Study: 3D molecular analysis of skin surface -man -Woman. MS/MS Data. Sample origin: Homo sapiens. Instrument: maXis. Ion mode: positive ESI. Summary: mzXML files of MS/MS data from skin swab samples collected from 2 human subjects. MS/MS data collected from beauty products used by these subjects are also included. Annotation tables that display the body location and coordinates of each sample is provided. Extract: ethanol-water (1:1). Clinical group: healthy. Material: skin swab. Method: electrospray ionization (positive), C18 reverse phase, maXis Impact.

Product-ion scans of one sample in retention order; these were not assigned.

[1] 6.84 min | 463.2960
strong (>30%): 463.3020
weak (<5%): 127.0368 190.1288 200.1004 207.1465 217.1032 226.2177 270.2419 271.2506 330.1714 334.8823 349.2340 353.1691 386.1861 407.3388 424.2865 432.4096 443.7865

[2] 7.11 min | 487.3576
strong (>30%): 487.3603
medium (5-30%): 169.0580 215.1190 225.1558 254.1327 255.9412 277.2190 282.1452 391.4678 407.3219 409.3449 418.8913 423.1835 429.7475 453.7971 454.7454 468.0626 469.3439

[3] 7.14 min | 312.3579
strong (>30%): 312.3622
medium (5-30%): 76.9724 86.9428 174.8308 187.8301
weak (<5%): 148.9549 176.0461 193.1509 225.1587 235.1099 236.9384 239.2048 275.2540 292.1447 292.1787 292.3046 308.3140 310.1725

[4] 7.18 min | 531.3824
strong (>30%): 531.3843
medium (5-30%): 125.1011 153.1646 245.1514 254.1324 282.1014 285.2189 361.8800 453.7057 454.2358 493.1093 507.3179 509.9753 511.4056 513.5322 515.4600 528.4411 529.3400

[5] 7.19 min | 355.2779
strong (>30%): 355.2813
medium (5-30%): 189.0842 189.9254 245.2202 263.2364 295.2838 313.3071 331.3042 353.0748
weak (<5%): 106.0504 121.1109 136.8984 257.0313 274.2181 288.9252 314.2800 334.7359 335.3005

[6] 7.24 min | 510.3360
strong (>30%): 156.0506 186.1294 189.1283 195.0368 226.9456 227.1315 244.0936 256.8690 267.2270 284.1752 296.1116 310.8324 311.2949 386.1936 401.2157 430.4085 477.3514 482.8138

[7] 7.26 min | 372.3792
strong (>30%): 354.3695 372.3836
medium (5-30%): 78.9583 118.0402 146.9191 161.0602 181.1960 238.9066 304.9025 310.3441 311.2956 318.2946 325.3713 336.3696 355.3902 358.8053 370.3023 370.3625

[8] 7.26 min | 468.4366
strong (>30%): 283.2096 284.1818 290.1075 311.2975 312.2972 313.2546 313.2969 328.3292 401.1438 403.2034 403.2713 426.3014 431.2924 432.2271 451.3821 453.3039 463.3683 466.3336

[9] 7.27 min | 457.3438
strong (>30%): 163.1102 173.1272 206.2335 212.2534 219.0311 262.1818 283.2632 298.2868 310.2780 387.1993 395.1984 406.2745 409.2567 415.2578 418.3134 443.4213 455.2949 455.3320

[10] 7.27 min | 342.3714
strong (>30%): 105.0322 163.0720 212.1433 228.1945 296.8997 342.3727
medium (5-30%): 151.1101 179.0351 220.1518 231.7924 238.9158 267.7281 324.3561 326.3738

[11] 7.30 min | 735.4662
strong (>30%): 221.2219 235.1680 307.1444 365.1362 394.2648 397.3137 459.2811 481.2749 498.8899 650.6283 668.4721 680.5886 731.4506 732.4192 732.6942 732.9151 733.4226 733.4492

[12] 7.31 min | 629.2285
strong (>30%): 629.2363
medium (5-30%): 105.0361 243.0866 251.1934 261.1169 262.1201 268.2881 319.2144 403.3026 415.2408 418.6588 518.0253 561.6946 563.1957 563.4177 568.3560 610.1163 627.4448
